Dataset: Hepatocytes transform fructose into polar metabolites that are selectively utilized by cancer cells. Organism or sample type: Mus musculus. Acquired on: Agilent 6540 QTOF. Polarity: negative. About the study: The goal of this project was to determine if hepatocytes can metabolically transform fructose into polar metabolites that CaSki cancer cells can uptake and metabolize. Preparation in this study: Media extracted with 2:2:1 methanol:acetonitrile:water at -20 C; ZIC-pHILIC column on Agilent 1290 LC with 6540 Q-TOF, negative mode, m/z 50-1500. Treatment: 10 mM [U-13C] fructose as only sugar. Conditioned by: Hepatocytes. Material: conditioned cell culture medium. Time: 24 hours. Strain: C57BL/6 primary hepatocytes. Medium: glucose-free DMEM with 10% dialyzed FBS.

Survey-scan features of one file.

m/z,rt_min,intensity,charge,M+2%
191.023,11.48,4.0e4,-,-
120.996,11.49,2.2e3,-,-
192.026,11.53,3.2e3,-,-
88.989,11.59,1.3e4,1,7
138.984,11.64,8.0e3,-,-
244.989,11.68,3.5e3,-,-
352.929,11.76,5.0e3,-,-
350.925,11.78,1.7e5,-,-
156.949,11.78,9.9e3,-,-
1054.787,11.78,3.3e3,1,-
527.894,11.78,2.4e3,-,-
174.960,11.79,5.6e5,-,-
194.931,11.79,3.3e5,1,10
272.928,11.79,2.0e5,1,6
96.961,11.79,1.5e5,1,5
448.893,11.79,3.9e4,1,8
702.856,11.79,8.4e3,1,7
878.823,11.79,3.7e3,1,-
412.839,11.79,3.1e3,-,-
611.152,11.79,2.6e3,1,45
624.859,11.79,2.5e3,-,-
252.941,11.79,2.3e3,-,-
176.963,11.81,7.3e3,-,-
392.881,11.81,3.6e3,-,-
234.927,11.81,2.9e3,-,-
1230.754,11.81,2.4e3,1,-
154.969,11.81,2.4e3,-,-
370.896,11.81,2.4e3,-,-
175.963,11.84,7.6e3,-,-
351.929,11.84,4.7e3,-,-
372.903,11.86,4.0e3,-,-
526.890,11.88,4.2e4,-,-
548.870,11.88,2.8e3,-,-
214.941,11.88,2.2e3,-,-
173.012,11.89,2.1e3,-,-
528.893,11.91,2.1e3,-,-
288.987,11.99,7.2e3,1,-
138.986,12.08,6.2e3,-,-
193.028,12.36,3.9e3,1,-
176.964,12.36,3.2e3,-,-
366.988,12.43,1.0e4,-,-
161.012,12.63,2.2e3,-,-
191.023,12.64,1.3e5,1,-
612.764,12.66,3.4e3,1,40
117.017,12.69,2.4e3,-,-
116.984,12.86,5.7e3,-,-
188.986,12.89,4.5e3,1,-
207.018,13.16,1.0e4,-,-
133.016,13.33,7.2e3,-,-
193.021,13.33,2.4e3,-,-
403.836,13.46,2.6e3,-,-
177.006,13.49,1.2e4,1,-
351.314,13.54,8.4e3,-,-
288.979,13.56,4.1e3,-,-
112.939,13.73,7.6e4,-,-
288.905,13.73,3.1e4,1,11
304.969,13.73,1.1e4,1,16
114.935,13.73,8.3e3,-,-
226.885,13.73,4.2e3,-,-
284.939,13.73,3.5e3,-,-
210.912,13.74,3.5e3,-,-
320.965,13.74,2.2e3,-,-
366.987,14.01,3.6e3,-,-
342.310,14.14,2.6e3,-,-
196.978,14.16,6.6e3,-,-
212.975,14.26,2.3e3,-,-
131.084,14.34,2.4e3,-,-
238.895,14.76,1.5e4,-,-
324.981,14.94,2.2e3,-,-
272.929,14.97,1.1e4,-,-
318.864,15.19,2.2e3,-,-
191.022,15.27,7.8e4,-,-
145.100,15.27,9.9e3,1,-
192.026,15.32,5.9e3,-,-
394.980,15.62,2.2e3,-,-
286.975,15.76,3.4e3,-,-
268.998,15.77,2.6e3,-,-
366.988,15.87,3.2e3,-,-
272.929,15.96,9.9e3,-,-
249.979,16.17,2.4e3,-,-
274.888,16.36,2.1e3,-,-
324.981,17.01,2.5e3,-,-
338.976,17.19,2.2e3,-,-
288.978,17.26,3.5e3,-,-
560.880,17.44,1.2e4,-,-
562.878,17.44,5.2e3,1,-
116.982,17.44,2.4e3,-,-
252.938,17.51,2.3e3,-,-
249.978,17.52,5.9e3,-,-
330.910,17.56,2.2e3,-,-
328.909,17.61,2.9e3,-,-
234.929,17.69,2.6e3,-,-
88.989,17.76,4.6e3,-,-
61.989,18.19,9.3e3,-,-
293.180,18.49,5.5e3,-,-
100.005,18.82,3.7e3,-,-
394.980,18.84,3.0e3,-,-
72.994,18.96,3.1e3,-,-
194.992,19.06,2.2e3,-,-
196.942,19.49,2.6e3,-,-
229.938,20.27,2.1e3,-,-
402.881,20.49,2.2e3,-,-
844.724,20.64,2.3e3,-,-
348.888,20.69,2.6e3,-,-
124.003,20.81,2.4e3,-,-
249.981,20.89,2.4e3,-,-
336.906,20.96,2.5e3,-,-
314.904,20.99,3.4e3,-,-
368.888,21.06,2.4e3,-,-
754.089,21.16,2.1e3,-,-
230.939,21.21,2.6e3,-,-
123.999,21.27,3.0e3,-,-
654.793,21.31,2.8e3,1,-
666.286,21.37,2.2e3,-,-
249.980,21.46,2.5e3,-,-
123.996,21.49,2.6e3,-,-
249.978,21.49,2.5e3,-,-
